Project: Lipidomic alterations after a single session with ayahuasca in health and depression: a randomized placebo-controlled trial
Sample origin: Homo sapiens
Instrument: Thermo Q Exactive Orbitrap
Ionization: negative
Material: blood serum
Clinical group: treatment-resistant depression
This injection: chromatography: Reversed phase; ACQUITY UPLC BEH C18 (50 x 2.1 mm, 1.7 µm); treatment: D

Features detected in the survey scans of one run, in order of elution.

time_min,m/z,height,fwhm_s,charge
13.58,375.2387,2.0e5,12,-
13.58,198.1134,2.0e5,12,-
13.58,298.1562,2.0e5,7,-
13.58,580.2968,1.8e5,7,-
13.58,511.2673,1.7e5,7,-
13.58,550.2504,1.7e5,10,-
13.58,421.0506,1.6e5,5,-
13.58,487.2544,1.6e5,10,-
13.58,379.9887,1.6e5,4,-
13.58,379.1530,1.5e5,7,-
13.58,397.2230,1.4e5,6,-
13.58,394.1717,1.3e5,7,-
13.59,415.2335,4.4e5,11,-
13.59,401.2178,2.6e5,9,-
13.59,319.0335,2.5e5,22,-
13.59,866.5903,1.8e5,10,-
13.59,301.1654,1.8e5,9,-
13.59,399.2383,1.7e5,6,-
13.59,545.3323,1.4e5,6,-
13.61,494.2238,2.4e5,12,-
13.61,515.2836,2.3e5,8,-
13.61,538.2868,2.0e5,6,-
13.61,403.2332,2.0e5,3,-
13.61,457.2806,1.8e5,8,-
13.61,583.2887,1.8e5,5,-
13.61,860.9916,1.6e5,7,-
13.61,227.0924,1.4e5,7,-
13.62,403.1969,2.6e5,13,-
13.62,340.2030,2.6e5,11,-
13.62,501.3064,2.3e5,7,-
13.62,375.1658,1.7e5,7,-
13.63,467.3121,2.8e5,7,-
13.63,216.9856,2.2e5,10,-
13.63,606.9854,1.7e5,7,-
13.63,422.9346,1.5e5,7,-
13.64,219.9989,3.6e5,26,-
13.64,366.0330,1.7e5,6,-
13.64,361.1868,1.4e5,9,-
13.65,141.0110,3.4e5,6,-
13.65,204.9935,1.8e5,4,-
13.65,245.1028,1.4e5,9,-
13.65,496.2392,1.1e5,7,-
13.67,125.8997,2.4e5,12,-
13.67,155.1076,1.7e5,8,-
13.67,379.0545,1.1e5,7,-
13.67,201.1017,1.1e5,4,-
13.68,136.8629,3.8e5,12,-
13.68,216.9202,3.3e5,4,-
13.68,257.1031,2.4e5,11,-
13.68,127.9964,1.7e5,13,-
13.68,449.0974,1.4e5,11,-
13.68,303.2326,1.4e5,12,-
13.69,141.0226,3.8e5,11,-
13.69,572.9432,1.5e5,6,-
13.69,213.0156,1.1e5,11,-
13.69,974.5639,9.7e4,10,-
13.71,141.0113,3.5e5,9,-
13.71,140.9732,1.3e5,4,-
13.71,217.0226,1.1e5,6,-
13.73,247.0135,2.6e5,7,-
13.73,197.1182,1.3e5,5,-
13.73,387.1661,8.5e4,10,-
13.74,174.0018,3.8e5,6,-
13.74,216.9157,2.5e5,8,-
13.74,171.0274,1.8e5,7,-
13.74,141.0245,1.2e5,9,-
13.74,146.9828,8.3e4,6,-
13.75,352.9173,4.0e5,5,-
13.75,440.9374,1.4e5,5,-
13.75,592.9095,1.3e5,3,-
13.75,516.9230,1.3e5,4,-
13.75,256.9456,1.2e5,5,-
13.75,840.5756,1.1e5,11,-
13.76,117.0193,3.8e5,7,-
13.76,358.9343,3.8e5,5,-
13.76,125.9001,2.4e5,5,-
13.76,178.9506,1.5e5,5,-
13.76,336.8593,1.1e5,5,-
13.76,171.0148,1.1e5,4,-
13.78,178.9630,3.0e5,5,-
13.78,141.0115,2.6e5,10,-
13.78,146.9592,1.1e5,6,-
13.79,434.9195,2.5e5,6,-
13.79,282.9480,1.8e5,6,-
13.79,260.8734,1.1e5,4,-
13.80,221.8003,1.6e5,10,-
13.80,201.9968,9.7e4,4,-
13.81,148.9700,3.1e5,11,-
13.81,169.8773,9.6e4,8,-
13.81,452.0721,8.9e4,6,-
13.83,147.9629,1.5e5,13,-
13.83,340.2030,1.1e5,15,-
13.84,313.2385,8.8e4,8,-
13.85,225.7961,1.1e5,8,-
13.86,364.9280,8.5e4,5,-
